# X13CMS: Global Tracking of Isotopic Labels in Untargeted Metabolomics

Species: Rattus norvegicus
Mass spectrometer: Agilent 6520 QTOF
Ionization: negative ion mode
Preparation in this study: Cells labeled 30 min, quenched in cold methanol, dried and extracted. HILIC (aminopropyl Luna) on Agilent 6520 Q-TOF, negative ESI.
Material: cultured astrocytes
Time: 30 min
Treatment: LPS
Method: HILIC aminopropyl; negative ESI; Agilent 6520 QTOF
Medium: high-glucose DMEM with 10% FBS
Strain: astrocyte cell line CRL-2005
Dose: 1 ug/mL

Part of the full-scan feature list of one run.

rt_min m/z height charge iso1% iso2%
1.69 373.291 5.3e4 - - -
1.69 459.197 5.1e4 1 31 -
1.69 219.100 3.9e4 1 18 -
1.69 133.064 3.8e4 1 13 -
1.69 433.312 3.2e4 1 25 -
1.69 299.256 3.0e4 - - -
1.69 97.028 2.8e4 - - -
1.69 457.183 2.2e4 1 35 -
1.69 669.429 1.7e4 1 43 -
1.69 433.201 1.4e4 1 33 -
1.70 162.054 4.6e4 - - -
1.70 128.070 3.4e4 - - -
1.70 288.064 3.1e4 - - -
1.70 799.366 2.7e4 1 51 -
1.70 843.387 1.8e4 1 66 24
1.70 237.090 1.5e4 - - -
1.72 385.175 2.4e5 1 20 4
1.72 445.193 7.5e4 1 25 -
1.72 355.164 6.2e4 1 21 -
1.72 421.152 3.4e4 - - -
1.72 423.150 1.4e4 - - -
1.74 429.188 2.0e5 1 27 9
1.74 149.060 1.1e5 1 10 -
1.74 289.100 7.5e4 1 19 -
1.74 465.165 1.3e4 1 31 44
1.75 489.207 3.2e4 1 30 -
1.77 233.044 3.3e5 - - -
1.77 173.023 2.8e5 1 8 -
1.77 165.040 3.1e4 1 17 -
1.77 219.029 2.5e4 - - -
1.77 153.017 1.9e4 - - -
1.77 285.096 1.9e4 1 20 -
1.77 388.152 1.7e4 - - -
1.77 123.052 1.5e4 - - -
1.78 145.122 3.1e4 - - -
1.78 227.107 3.0e4 - - -
1.78 135.045 1.9e4 - - -
1.78 109.040 1.5e4 - - -
1.78 134.060 1.3e4 - - -
1.80 868.563 2.0e4 1 53 -
1.80 126.994 1.7e4 - - -
1.80 866.553 1.5e4 1 55 -
1.80 870.576 1.3e4 1 56 -
1.81 846.577 2.9e4 1 50 24
1.81 844.569 1.9e4 1 49 -
1.81 842.551 1.6e4 1 52 -
1.83 146.023 4.5e5 1 8 -
1.83 251.127 8.3e4 1 16 -
1.83 214.179 3.1e4 - - -
1.83 209.117 2.4e4 - - -
1.83 117.048 1.4e4 - - -
1.84 792.530 6.9e4 1 49 20
1.84 818.552 5.4e4 1 48 88
1.84 144.044 2.0e4 - - -
1.86 97.040 6.3e4 - - -
1.86 790.529 2.7e4 1 51 -
1.86 191.126 1.8e4 - - -
1.88 178.085 1.5e5 - - -
1.88 417.152 3.9e4 1 23 -
1.88 86.025 1.9e4 - - -
1.88 238.106 1.6e4 - - -
1.88 754.291 1.5e4 - - -
1.88 190.142 1.5e4 - - -
1.88 75.045 1.3e4 - - -
1.88 232.117 1.3e4 - - -
1.89 556.320 4.9e5 1 27 7
1.89 297.132 3.4e5 1 17 -
1.89 584.349 2.1e5 1 30 -
1.89 582.338 2.0e5 1 30 -
1.89 604.320 7.5e4 1 34 -
1.89 580.334 4.8e4 1 31 -
1.89 149.000 3.5e4 - - -
1.89 409.232 3.3e4 1 22 9
1.89 357.151 2.9e4 - - -
1.89 628.322 2.8e4 - - -
1.89 606.334 2.5e4 - - -
1.89 630.335 2.3e4 - - -
1.89 542.319 2.0e4 1 32 -
1.89 570.336 2.0e4 1 32 -
1.89 163.062 1.9e4 - - -
1.89 435.249 1.7e4 - - -
1.89 764.518 1.6e4 1 51 98
1.89 989.645 1.5e4 1 57 -
1.89 251.000 1.4e4 - - -
1.89 618.337 1.3e4 1 41 -
1.91 590.307 3.0e4 1 35 20
1.91 451.324 1.9e4 1 34 -
1.91 534.301 1.8e4 1 33 -
1.91 748.512 1.3e4 1 57 -
1.94 506.287 2.0e4 1 31 -
1.94 818.545 1.6e4 - - -
1.94 379.248 1.3e4 1 26 -
1.95 281.245 2.9e4 - - -
1.95 253.214 1.6e4 1 20 -
1.99 91.023 3.0e4 - - -
2.02 225.159 2.5e4 - - -
2.02 73.030 2.0e4 - - -
2.03 480.300 1.6e4 1 37 -
2.05 165.054 1.9e4 1 14 -
2.06 173.956 1.6e4 - - -
2.06 174.954 1.5e4 - - -
2.08 172.956 1.4e5 - - -
2.09 176.050 2.5e4 - - -
2.09 526.287 1.6e4 - - -
2.11 154.946 2.4e4 - - -
2.11 313.126 1.4e4 1 21 -
2.11 285.045 1.4e4 - - -
2.12 473.274 3.9e4 1 32 7
2.14 524.272 1.6e4 1 36 -
2.16 388.151 7.5e4 1 27 6
2.19 478.287 2.2e4 1 33 -
2.20 41.999 2.1e4 - - -
2.20 133.085 1.8e4 - - -
2.20 151.039 1.5e4 - - -
2.22 121.040 3.3e5 1 7 2
2.22 500.273 1.8e4 1 35 -
2.23 351.217 2.1e4 - - -
2.36 421.222 2.1e4 1 24 -
2.38 134.046 4.1e4 - - -
2.42 403.302 1.4e5 1 24 5
2.42 140.985 5.0e4 1 8 5
2.42 375.271 3.3e4 1 24 -
2.44 44.999 2.5e5 1 2 1
2.44 271.083 3.7e4 1 19 8
2.44 257.068 2.6e4 1 17 -
2.44 459.198 2.0e4 1 33 8
2.44 568.354 1.3e4 1 35 -
2.45 342.085 2.7e4 - - -
2.47 540.320 2.2e4 1 33 -
2.47 125.034 1.6e4 1 9 -
2.47 462.959 1.5e4 1 12 -
2.50 307.192 1.5e4 1 20 -
2.52 554.337 1.9e4 1 33 -
2.53 296.080 1.5e4 - - -
2.58 356.099 2.0e4 - - -
2.61 285.098 2.7e4 - - -
2.61 165.076 1.8e4 1 12 -
2.63 155.000 1.2e5 - - -
2.63 293.176 4.5e4 1 18 8
2.63 540.267 1.4e4 - - -
2.69 353.199 1.4e4 - - -
2.72 141.015 1.6e4 - - -
2.78 309.171 1.8e4 - - -
2.78 279.159 1.6e4 1 19 -
2.83 417.317 1.6e5 1 25 4
2.83 389.286 3.9e4 1 25 5
2.83 473.213 2.7e4 1 32 -
2.83 695.304 1.3e4 1 41 -
2.86 339.196 1.3e5 1 22 -
2.98 265.145 1.4e5 1 14 6
3.03 227.081 1.6e4 - - -
3.06 325.181 2.5e5 1 20 7
3.08 59.014 7.7e5 1 2 -
3.10 167.064 2.2e4 - - -
3.11 111.019 9.8e4 - - -
3.25 87.004 3.6e4 - - -
3.27 311.165 2.4e5 1 20 7
3.36 91.040 3.3e4 - - -
3.39 151.059 4.7e4 - - -
3.44 90.010 2.5e4 - - -
3.49 297.149 9.1e4 1 19 7
3.49 245.075 1.4e4 - - -
3.53 249.045 1.6e4 - - -
3.56 213.069 2.2e4 - - -
3.61 112.051 3.6e5 1 6 -
3.63 149.046 2.1e4 - - -
4.03 259.110 3.6e4 - - -
4.06 253.090 3.5e4 - - -
4.06 199.090 2.1e4 - - -
4.06 327.228 1.3e4 - - -
4.10 265.145 3.2e4 - - -
4.11 263.094 1.7e4 1 19 -
4.13 229.051 2.2e4 1 14 -
4.17 379.248 3.9e4 1 26 10
4.19 283.262 1.7e6 1 20 2
4.19 281.105 2.2e4 - - -
4.19 279.036 1.6e4 - - -
4.21 243.060 3.4e4 - - -
4.25 405.317 3.2e4 1 26 -
4.25 182.073 1.4e4 - - -
4.27 111.019 4.7e4 - - -
4.30 303.229 1.7e4 - - -
4.35 181.070 1.9e5 - - -
4.35 121.049 1.7e5 1 5 -
4.36 165.075 5.2e4 - - -
4.41 281.246 2.9e5 1 20 -
4.41 187.005 1.6e5 1 8 6
4.47 377.283 1.4e4 - - -
4.50 93.009 3.3e4 1 7 -
4.53 135.970 6.5e4 - - -
4.53 269.245 4.6e4 - - -
4.60 279.230 5.1e4 - - -
4.64 172.987 4.6e4 1 9 -
4.64 267.230 3.0e4 1 21 -
4.75 351.217 7.2e4 1 24 11
4.78 255.231 3.5e6 1 19 2
4.78 511.467 3.6e4 1 35 -
4.91 253.214 1.5e5 1 18 -
4.92 188.985 3.7e4 - - -
4.99 435.291 8.6e4 1 26 -
